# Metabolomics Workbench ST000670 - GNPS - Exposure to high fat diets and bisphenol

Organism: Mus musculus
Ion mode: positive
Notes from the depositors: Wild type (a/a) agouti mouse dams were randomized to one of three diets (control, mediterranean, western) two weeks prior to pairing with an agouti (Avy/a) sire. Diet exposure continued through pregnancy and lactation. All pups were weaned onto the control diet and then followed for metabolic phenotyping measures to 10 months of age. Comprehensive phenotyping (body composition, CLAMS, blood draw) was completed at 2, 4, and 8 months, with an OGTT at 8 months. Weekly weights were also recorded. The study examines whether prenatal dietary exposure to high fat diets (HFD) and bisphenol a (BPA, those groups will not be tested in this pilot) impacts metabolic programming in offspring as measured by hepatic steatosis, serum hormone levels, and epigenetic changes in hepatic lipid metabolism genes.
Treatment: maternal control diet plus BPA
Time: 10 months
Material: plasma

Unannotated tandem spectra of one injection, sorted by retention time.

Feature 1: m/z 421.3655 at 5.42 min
strong (>30%): 366.3720 421.3649
medium (5-30%): 331.3350 340.3555 349.3452 349.3626 361.0962 417.1574 417.1765
weak (<5%): 219.2160 223.0568 229.0012 259.1670 271.2085 289.3158 310.3149 400.3869

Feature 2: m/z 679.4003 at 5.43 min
strong (>30%): 653.4426 670.4685
medium (5-30%): 340.3580 621.3483 679.3956
weak (<5%): 59.0638 119.0859 385.2947 519.3674 533.3547 643.2955 643.3323

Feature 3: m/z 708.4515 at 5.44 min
strong (>30%): 184.0728 701.5591
medium (5-30%): 708.4493
weak (<5%): 88.1119 653.4461 683.5481 698.4932 698.5074

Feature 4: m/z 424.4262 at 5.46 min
strong (>30%): 59.0624 388.3529 411.4349 424.4297
weak (<5%): 133.0879 133.0960 239.1461 268.1466 371.2279

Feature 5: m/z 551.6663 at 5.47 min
strong (>30%): 469.3652
medium (5-30%): 429.3765 492.4062 492.4407
weak (<5%): 59.0614 149.0248 307.1107 419.2398 447.3437 467.8766 492.6006

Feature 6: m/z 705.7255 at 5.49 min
strong (>30%): 184.0734 689.5599
medium (5-30%): 340.3567 366.3737
weak (<5%): 125.0001 185.0766 671.5400 705.7211

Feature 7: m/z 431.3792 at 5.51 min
strong (>30%): 165.0907 429.3724 431.3788
medium (5-30%): 166.0939 177.0903 191.1059 205.1224
weak (<5%): 137.0956 149.0959 163.1116 167.0694 167.0967 175.1114 206.1231 219.1383 233.1533 401.3400 413.3664

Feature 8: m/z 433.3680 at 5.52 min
strong (>30%): 431.3786 433.3680
medium (5-30%): 127.0756 165.0917 289.2892 307.2997 429.3714
weak (<5%): 149.1292 163.1458 166.0935 167.0695 167.0983 192.1105 205.1207 401.3437 403.3488 415.3623 431.4121

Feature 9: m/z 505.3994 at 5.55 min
strong (>30%): 59.0621 264.2699 464.4473 505.4032
medium (5-30%): 252.2703 282.2841 283.1716 366.3778 383.3335 446.4302 482.2819 482.4500
weak (<5%): 166.0938 279.0883

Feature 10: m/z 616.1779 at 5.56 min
strong (>30%): 613.5167 616.1754
medium (5-30%): 327.2914 383.3568 505.4263 557.1661
weak (<5%): 269.2304 299.0629 300.0607 355.0682 356.0767 464.4616 482.3330 596.1328 613.1552 614.1936 614.2286

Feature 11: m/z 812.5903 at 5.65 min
strong (>30%): 219.1747
medium (5-30%): 184.0732 203.1425 754.5384 801.5537 812.5932
weak (<5%): 784.5323

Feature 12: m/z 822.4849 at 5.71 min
strong (>30%): 806.5096 822.4832
weak (<5%): 184.0729 370.1740 496.3414 588.3405 819.8416
